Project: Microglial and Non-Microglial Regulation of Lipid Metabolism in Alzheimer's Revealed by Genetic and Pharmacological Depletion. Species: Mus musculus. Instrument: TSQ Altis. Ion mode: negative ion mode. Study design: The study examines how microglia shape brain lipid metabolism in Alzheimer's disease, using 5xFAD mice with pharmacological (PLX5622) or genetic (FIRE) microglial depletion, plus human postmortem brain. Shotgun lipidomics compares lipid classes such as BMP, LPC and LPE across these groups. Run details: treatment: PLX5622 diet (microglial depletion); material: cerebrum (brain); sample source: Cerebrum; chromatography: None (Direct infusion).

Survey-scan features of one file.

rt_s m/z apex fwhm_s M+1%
45 636.6 3.1e4 6 -
45 921.4 3.0e4 18 -
45 977.7 2.8e4 6 97
45 959.2 2.8e4 5 -
45 980.5 2.5e4 21 -
45 802.0 2.5e4 10 -
45 940.9 1.9e4 9 -
46 783.6 6.8e4 14 -
46 702.6 6.7e4 8 -
46 938.5 4.5e4 9 -
46 666.4 3.2e4 33 -
46 662.7 3.0e4 6 -
46 985.5 2.8e4 32 -
46 993.4 2.5e4 16 -
46 650.1 1.6e4 5 -
47 976.2 3.3e4 6 -
47 897.2 3.3e4 8 55
47 945.9 3.0e4 3 -
47 957.3 2.5e4 18 -
47 827.6 5.2e4 9 -
47 710.5 3.9e4 12 -
47 997.6 3.2e4 19 76
47 994.7 2.9e4 13 -
47 634.0 1.8e4 6 -
48 865.7 1.2e5 24 -
48 715.4 5.0e4 16 -
48 713.4 4.3e4 12 -
48 667.4 3.9e4 17 -
48 736.8 3.7e4 6 -
48 876.0 3.5e4 6 -
48 928.6 3.0e4 14 83
48 975.5 2.8e4 3 -
48 622.0 2.6e4 4 -
48 993.8 2.5e4 5 -
48 982.2 2.0e4 13 -
49 788.0 4.5e4 5 -
49 942.2 2.1e4 7 -
50 895.4 3.1e4 7 -
50 948.5 3.0e4 15 -
50 973.3 2.8e4 9 -
50 851.7 2.3e4 6 -
50 943.8 2.2e4 19 88
51 920.4 4.0e4 6 -
51 715.7 2.8e4 7 -
51 914.3 2.8e4 8 -
51 961.1 2.3e4 13 -
51 950.0 1.6e4 8 -
52 846.9 4.8e4 8 -
52 710.2 4.0e4 3 -
52 851.0 3.0e4 7 -
53 972.7 3.3e4 5 -
53 652.4 3.2e4 27 -
53 936.6 2.9e4 23 -
53 660.7 2.3e4 10 -
53 978.0 1.3e4 8 -
54 760.3 4.7e4 8 -
54 949.1 2.4e4 10 -
54 996.2 2.3e4 7 -
54 962.8 2.2e4 19 -
54 953.3 1.8e4 4 -
55 815.5 5.1e4 7 -
55 905.5 3.3e4 4 -
56 699.0 4.5e4 4 -
56 973.5 2.3e4 6 -
56 971.9 2.0e4 2 -
58 993.8 2.9e4 3 -
